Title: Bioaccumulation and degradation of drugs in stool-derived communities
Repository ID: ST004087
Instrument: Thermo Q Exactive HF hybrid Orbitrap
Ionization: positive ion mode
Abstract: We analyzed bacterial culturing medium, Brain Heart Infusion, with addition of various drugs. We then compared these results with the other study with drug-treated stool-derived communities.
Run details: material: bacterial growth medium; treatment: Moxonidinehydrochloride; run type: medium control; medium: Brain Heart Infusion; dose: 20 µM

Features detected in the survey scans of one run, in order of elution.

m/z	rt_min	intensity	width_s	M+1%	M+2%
350.155	1.72	8.2e5	2	-	-
266.878	1.72	7.6e5	4	-	-
269.339	1.72	7.1e5	5	-	-
144.113	1.72	6.8e5	6	-	-
224.012	1.72	5.1e5	13	-	-
125.107	1.72	5.1e5	3	-	-
145.061	1.72	3.9e5	3	-	-
165.079	1.72	3.9e5	4	-	-
180.102	1.72	3.6e5	3	-	-
114.043	1.73	4.2e6	4	-	-
313.162	1.73	1.1e6	2	-	-
141.001	1.73	9.5e5	34	-	-
113.726	1.73	8.8e5	2	-	-
163.087	1.73	5.8e5	3	-	-
87.092	1.73	5.5e5	4	-	-
270.110	1.74	4.4e6	5	12	-
128.107	1.74	3.0e6	5	-	-
160.108	1.74	2.3e6	4	-	-
136.076	1.74	1.3e6	3	-	-
309.229	1.74	7.6e5	4	-	-
251.176	1.74	6.2e5	2	-	-
98.512	1.74	2.6e6	17	-	-
589.120	1.74	1.5e6	3	-	-
268.131	1.74	1.0e6	5	-	-
124.076	1.74	5.2e5	5	-	-
83.061	1.75	4.0e6	6	-	-
230.144	1.75	3.7e6	3	-	-
435.082	1.75	1.8e6	4	-	-
245.128	1.75	7.8e5	7	-	-
67.277	1.75	5.7e5	4	-	-
133.105	1.75	5.4e5	30	-	-
522.103	1.76	2.0e6	3	17	-
195.161	1.76	1.0e6	4	-	-
635.161	1.76	7.6e5	2	-	-
186.124	1.76	7.6e5	4	-	-
201.087	1.76	1.2e6	4	-	-
136.048	1.76	8.9e5	5	-	-
100.087	1.76	7.1e5	3	-	-
193.064	1.76	5.8e5	3	-	-
249.107	1.76	4.6e5	3	-	-
368.065	1.76	4.2e5	2	-	-
110.020	1.77	4.2e6	18	-	-
114.409	1.77	1.6e6	4	-	-
113.726	1.77	1.4e6	2	-	-
213.087	1.77	7.6e5	5	-	-
269.186	1.77	6.9e5	6	-	-
246.170	1.77	4.4e5	2	-	-
118.065	1.78	2.7e6	18	-	-
255.018	1.78	1.1e6	4	-	-
103.131	1.78	1.0e6	13	-	-
127.087	1.78	9.4e5	3	-	-
327.050	1.78	7.3e5	3	-	-
261.145	1.78	1.0e6	3	-	-
296.033	1.78	8.6e5	6	-	-
106.069	1.79	3.8e6	3	-	-
102.092	1.79	3.5e6	4	-	-
292.129	1.79	9.6e5	3	-	-
179.118	1.79	8.3e5	18	-	-
186.981	1.79	5.5e5	7	-	-
89.042	1.80	3.7e6	3	-	-
158.027	1.80	1.7e6	22	-	-
97.969	1.80	1.0e6	6	-	-
170.129	1.80	9.0e5	2	-	-
139.988	1.80	5.4e5	5	-	-
79.023	1.80	5.8e5	3	-	-
329.005	1.80	5.2e5	9	-	-
202.123	1.80	4.0e5	30	-	-
104.405	1.81	3.8e6	3	-	-
103.810	1.81	3.6e6	3	19	-
104.408	1.81	1.4e6	2	-	-
103.808	1.81	1.3e6	2	-	-
164.057	1.81	8.7e5	3	-	-
81.034	1.81	2.8e6	4	-	-
168.096	1.81	7.8e5	4	-	-
89.116	1.81	6.8e5	10	-	-
200.996	1.81	6.3e5	8	-	-
302.522	1.81	5.1e5	2	-	-
167.118	1.82	4.5e6	5	12	-
207.207	1.82	3.4e6	2	-	-
312.192	1.82	2.4e6	4	-	-
112.087	1.82	8.4e5	4	-	-
247.119	1.82	7.0e5	4	-	-
287.889	1.82	6.7e5	4	-	-
60.081	1.83	1.7e6	4	-	-
89.507	1.83	6.3e5	11	-	-
273.145	1.83	6.3e5	4	-	-
188.128	1.83	3.8e6	6	-	-
201.991	1.83	4.3e5	3	-	-
85.076	1.84	3.3e6	2	-	-
251.175	1.84	1.4e6	4	-	-
142.123	1.84	1.4e6	8	-	-
289.012	1.84	6.6e5	2	-	-
92.037	1.84	4.1e5	7	-	-
72.081	1.85	4.1e6	4	-	-
156.102	1.85	1.3e6	2	-	-
330.038	1.85	4.6e5	2	-	-
270.095	1.85	4.4e5	4	-	-
186.076	1.86	2.7e6	3	-	-
214.119	1.86	2.5e6	3	-	-
285.160	1.86	1.3e6	2	-	-
146.980	1.86	5.3e5	4	-	-
128.082	1.86	5.0e5	2	-	-
97.076	1.86	3.5e5	9	-	-
235.144	1.86	3.5e5	5	-	-
85.077	1.86	4.1e6	2	-	-
747.372	1.86	2.4e6	4	42	13
180.102	1.86	2.1e6	2	-	-
208.181	1.86	1.3e6	3	-	-
390.176	1.86	9.8e5	3	-	-
311.106	1.86	7.1e5	2	-	-
181.988	1.86	6.3e5	14	-	-
272.161	1.86	4.7e5	5	-	-
98.072	1.86	4.5e5	2	-	-
609.361	1.86	3.9e5	2	-	-
206.103	1.86	3.9e5	7	-	-
299.176	1.86	3.9e5	2	-	-
247.144	1.86	3.5e5	4	-	-
158.093	1.87	1.8e6	2	-	-
272.128	1.87	7.8e5	2	-	-
212.103	1.87	5.4e5	6	-	-
313.212	1.87	5.1e5	2	-	-
170.092	1.87	4.9e5	2	-	-
123.092	1.87	4.8e5	8	-	-
217.064	1.87	4.3e5	2	-	-
254.187	1.87	3.5e5	3	-	-
123.055	1.87	3.5e5	15	-	-
230.102	1.88	3.9e6	4	13	-
197.129	1.88	3.7e6	3	12	-
168.102	1.88	1.8e6	2	-	-
487.277	1.88	6.0e5	4	-	-
221.128	1.88	5.6e5	6	-	-
212.092	1.88	4.6e5	3	-	-
181.097	1.88	4.3e5	5	-	-
158.154	1.88	4.0e5	19	-	-
267.170	1.88	3.8e5	3	-	-
249.160	1.88	3.3e5	4	-	-
269.186	1.88	3.8e6	6	14	-
151.075	1.88	2.7e6	2	-	-
86.060	1.88	9.1e5	9	-	-
469.266	1.88	7.5e5	3	-	-
219.113	1.88	6.1e5	8	-	-
198.113	1.88	5.2e5	3	-	-
413.240	1.88	5.1e5	5	-	-
510.293	1.88	4.7e5	4	-	-
244.202	1.88	3.7e5	3	-	-
624.247	1.88	3.6e5	6	-	-
193.109	1.88	3.4e5	4	-	-
378.239	1.89	8.3e5	5	-	-
220.108	1.89	7.1e5	2	-	-
90.055	1.90	3.2e6	10	-	-
264.113	1.90	1.3e6	2	-	-
231.134	1.90	8.6e5	8	-	-
261.123	1.90	7.7e5	4	-	-
310.213	1.90	7.4e5	3	-	-
457.339	1.90	6.9e5	4	-	-
331.198	1.90	4.3e5	5	-	-
328.187	1.90	3.9e5	5	-	-
182.081	1.90	1.1e6	5	-	-
155.082	1.90	9.8e5	3	-	-
176.092	1.90	9.5e5	5	-	-
271.144	1.90	8.6e5	3	-	-
489.308	1.90	7.1e5	4	-	-
293.113	1.90	7.0e5	2	-	-
305.150	1.90	6.8e5	3	-	-
127.087	1.90	6.5e5	3	-	-
416.323	1.90	6.3e5	4	-	-
89.060	1.90	5.1e5	28	-	-
129.066	1.90	3.6e5	5	-	-
651.371	1.90	3.5e5	2	-	-
275.103	1.91	1.1e6	3	-	-
542.283	1.91	6.7e5	3	26	-
347.197	1.91	5.3e5	3	-	-
590.284	1.91	4.1e5	4	-	-
372.224	1.91	4.0e5	4	-	-
224.128	1.91	3.6e5	7	-	-
503.254	1.91	3.2e5	5	-	-
273.160	1.92	4.0e6	2	19	-
324.203	1.92	1.7e6	3	16	-
505.230	1.92	1.7e6	3	28	-
140.107	1.92	7.3e5	2	-	-
501.271	1.92	5.9e5	2	-	-
324.129	1.92	4.5e5	5	-	-
520.240	1.92	4.3e5	2	-	-
586.382	1.92	4.1e5	2	-	-
431.265	1.92	4.1e5	5	-	-
180.113	1.92	3.9e5	3	-	-
382.184	1.92	3.7e5	3	-	-
256.133	1.92	3.5e5	2	-	-
232.154	1.92	2.3e6	3	13	-
237.160	1.92	1.2e6	4	-	-
324.064	1.92	1.1e6	5	19	-
169.257	1.92	1.1e6	2	-	-
68.130	1.92	8.2e5	3	-	-
455.323	1.92	7.7e5	5	30	-
398.240	1.92	6.6e5	5	26	-
113.071	1.92	6.3e5	3	-	-
312.130	1.92	5.4e5	2	-	-
568.298	1.92	5.2e5	4	-	-
196.145	1.92	4.9e5	3	-	-
100.112	1.92	4.3e5	10	-	-
84.126	1.92	4.2e5	2	-	-
239.150	1.92	3.8e5	3	-	-
365.182	1.93	3.9e6	3	17	-
120.081	1.93	2.1e6	5	10	-
153.041	1.93	1.9e6	3	-	-
507.282	1.93	1.8e6	3	26	-
134.071	1.93	1.8e6	3	-	-
264.134	1.93	1.5e6	5	16	-
287.172	1.93	1.0e6	3	-	-
203.048	1.93	8.2e5	4	-	-
329.043	1.93	8.1e5	5	-	-
399.224	1.93	7.0e5	7	-	-
266.186	1.93	6.6e5	3	-	-
110.060	1.93	6.4e5	3	-	-
66.116	1.93	5.9e5	3	-	-
275.139	1.93	5.5e5	5	-	-
269.132	1.93	5.1e5	2	-	-
62.788	1.93	5.1e5	2	-	-
188.139	1.93	5.0e5	2	-	-
141.066	1.93	4.9e5	5	-	-
251.135	1.93	4.9e5	2	-	-
337.223	1.93	4.7e5	3	-	-
192.113	1.93	4.5e5	3	-	-
261.145	1.93	4.3e5	4	-	-
372.213	1.93	4.1e5	4	-	-
590.330	1.93	3.5e5	2	-	-
234.134	1.93	3.4e5	5	-	-
449.201	1.93	3.2e5	4	-	-
369.214	1.93	3.2e5	5	-	-
138.091	1.94	3.8e6	3	10	-
473.276	1.94	3.6e6	3	29	-
222.171	1.94	3.5e6	3	10	-
190.107	1.94	1.9e6	7	-	-
206.085	1.94	1.8e6	3	-	-
128.107	1.94	1.8e6	3	-	-
205.064	1.94	1.8e6	3	-	-
427.219	1.94	1.7e6	4	22	-
270.145	1.94	1.3e6	4	-	-
479.261	1.94	1.2e6	2	-	-
479.212	1.94	1.2e6	3	25	-
366.202	1.94	8.5e5	3	-	-
511.149	1.94	7.2e5	3	-	-
211.108	1.94	5.8e5	5	-	-
573.304	1.94	5.7e5	3	-	-
146.129	1.94	5.5e5	3	-	-
406.197	1.94	5.4e5	3	-	-
370.070	1.94	4.9e5	5	-	-
739.260	1.94	4.2e5	2	-	-
103.055	1.94	3.9e5	5	-	-
322.188	1.94	3.6e5	2	-	-
339.167	1.94	3.5e5	6	-	-
354.166	1.94	3.4e5	5	-	-
221.103	1.95	1.3e6	3	-	-
701.387	1.95	4.9e5	3	46	-
641.329	1.95	3.8e5	4	-	-
259.144	1.95	3.8e5	5	-	-
330.181	1.95	3.6e5	3	-	-
216.123	1.95	3.3e5	3	-	-
125.071	1.95	4.1e6	4	7	-
544.241	1.95	2.2e6	2	30	-
303.170	1.95	1.8e6	6	18	-
262.098	1.95	1.6e6	2	21	-
392.255	1.95	1.3e6	3	20	-
242.186	1.95	1.2e6	2	10	-
295.129	1.95	9.8e5	3	-	-
115.087	1.95	4.9e5	3	-	-
245.129	1.95	4.8e5	4	-	-
443.323	1.95	4.3e5	5	-	-
150.066	1.95	4.0e5	2	-	-
374.182	1.95	3.3e5	2	-	-
188.071	1.95	3.2e5	2	-	-
228.134	1.95	3.2e5	5	-	-
90.092	1.96	1.7e6	1	-	-
604.334	1.96	1.1e6	3	38	-
151.087	1.96	1.0e6	3	-	-
572.366	1.96	7.2e5	2	26	-
60.058	1.96	6.2e5	9	-	-
230.186	1.96	5.8e5	3	-	-
114.055	1.96	5.7e5	5	-	-
193.097	1.96	4.9e5	4	-	-
574.287	1.96	4.0e5	3	-	-
428.250	1.96	3.9e5	2	-	-
265.118	1.96	3.7e5	8	-	-
342.181	1.96	3.6e5	3	-	-
130.065	1.96	3.6e5	2	-	-
70.066	1.97	3.8e6	1	-	-
203.103	1.97	2.4e6	4	11	-
60.064	1.97	2.1e6	7	-	-
172.108	1.97	2.0e6	3	-	-
175.087	1.97	1.8e6	2	-	-
239.175	1.97	1.7e6	2	18	-
552.376	1.97	1.1e6	7	34	-
475.293	1.97	9.9e5	4	32	-
184.097	1.97	6.9e5	2	-	-
318.218	1.97	6.3e5	2	-	-
259.104	1.97	5.0e5	2	-	-
275.160	1.97	4.4e5	7	-	-
248.140	1.97	4.2e5	7	-	-
402.308	1.97	1.8e6	3	22	-
211.119	1.97	1.4e6	3	-	-
313.155	1.97	1.4e6	3	-	-
117.102	1.97	7.9e5	3	-	-
283.129	1.97	6.9e5	3	-	-
84.056	1.97	5.4e5	2	-	-
75.069	1.97	5.1e5	2	-	-
246.134	1.97	4.8e5	5	-	-
512.288	1.97	4.4e5	3	-	-
208.156	1.97	4.0e5	2	-	-
225.160	1.97	3.7e5	8	-	-
225.085	1.97	3.6e5	3	-	-
390.176	1.97	3.4e5	3	-	-
218.093	1.97	3.4e5	3	-	-
434.276	1.97	3.2e5	9	-	-
298.115	1.98	1.1e6	3	-	-
138.103	1.98	8.3e5	2	-	-
147.055	1.98	8.0e5	2	-	-
177.139	1.98	6.9e5	2	-	-
160.133	1.98	4.6e5	6	-	-
286.155	1.98	3.4e5	2	-	-
285.135	1.99	4.3e6	2	17	-
169.097	1.99	3.3e6	3	8	-
200.092	1.99	2.0e6	3	15	-
109.076	1.99	1.6e6	2	-	-
303.134	1.99	1.0e6	2	24	-
213.160	1.99	4.5e5	5	-	-
309.203	1.99	3.3e5	2	-	-
131.095	1.99	2.8e6	2	7	-
62.787	1.99	2.7e6	2	-	-
62.788	1.99	2.0e6	2	-	-
594.398	1.99	1.5e6	2	40	-
299.197	1.99	1.3e6	3	-	-
473.345	1.99	7.0e5	2	-	-
273.132	1.99	6.8e5	2	-	-
223.155	1.99	4.9e5	2	-	-
252.270	1.99	4.2e5	2	-	-
130.515	1.99	4.2e5	2	-	-
129.683	1.99	4.1e5	2	-	-
184.144	1.99	3.8e5	3	-	-
189.102	1.99	3.8e5	2	-	-
148.108	1.99	3.6e5	5	-	-
172.072	1.99	3.6e5	2	-	-
113.084	1.99	3.5e5	2	-	-
231.145	1.99	3.3e5	2	-	-
746.420	2.00	3.6e6	2	39	14
252.147	2.00	2.7e6	2	-	-
186.087	2.00	1.6e6	2	-	-
100.051	2.00	1.0e6	2	-	-
110.072	2.00	8.7e5	2	-	-
625.367	2.00	8.7e5	3	-	-
351.075	2.00	8.5e5	2	-	-
99.056	2.00	8.4e5	2	-	-
626.368	2.00	7.3e5	2	38	-
81.045	2.00	4.9e5	2	-	-
235.108	2.00	4.3e5	2	-	-
137.141	2.00	3.7e5	2	-	-
155.045	2.00	3.5e5	2	-	-
63.038	2.00	3.4e5	2	-	-
264.171	2.01	2.7e6	3	13	-
441.307	2.01	2.1e6	5	24	-
169.061	2.01	1.9e6	2	-	-
370.209	2.01	1.8e6	2	-	-
518.259	2.01	1.5e6	2	22	-
333.181	2.01	1.1e6	2	-	-
221.092	2.01	7.3e5	5	-	-
198.160	2.01	6.5e5	2	-	-
149.023	2.01	5.7e5	32	-	-
839.523	2.01	5.2e5	2	-	-
144.102	2.01	5.1e5	16	-	-
550.196	2.01	4.6e5	2	-	-
215.103	2.01	4.0e5	5	-	-
352.166	2.01	3.3e5	2	-	-
740.455	2.01	3.8e6	2	42	-
60.045	2.01	3.1e6	12	-	-
247.119	2.01	1.8e6	2	-	-
362.194	2.01	1.5e6	3	-	-
210.113	2.01	1.4e6	3	-	-
196.097	2.01	1.4e6	2	-	-
554.330	2.01	1.1e6	4	25	-
273.160	2.01	9.6e5	2	-	-
215.049	2.01	8.7e5	5	-	-
671.413	2.01	8.6e5	3	39	-
241.155	2.01	8.5e5	3	-	-
252.170	2.01	8.3e5	3	-	-
217.130	2.01	7.3e5	2	-	-
607.320	2.01	6.9e5	2	-	-
429.307	2.01	6.6e5	5	-	-
572.345	2.01	6.3e5	2	-	-
390.223	2.01	6.2e5	2	-	-
116.107	2.01	6.0e5	3	-	-
588.433	2.01	5.5e5	3	-	-
124.067	2.01	5.4e5	2	-	-
871.493	2.01	5.4e5	2	-	-
534.233	2.01	5.3e5	3	-	-
612.351	2.01	4.4e5	2	-	-
301.166	2.01	4.3e5	2	-	-
280.996	2.01	4.0e5	6	-	-
282.134	2.01	3.8e5	3	-	-
199.119	2.01	3.7e5	3	-	-
124.070	2.01	3.7e5	2	-	-
219.124	2.01	3.5e5	3	-	-
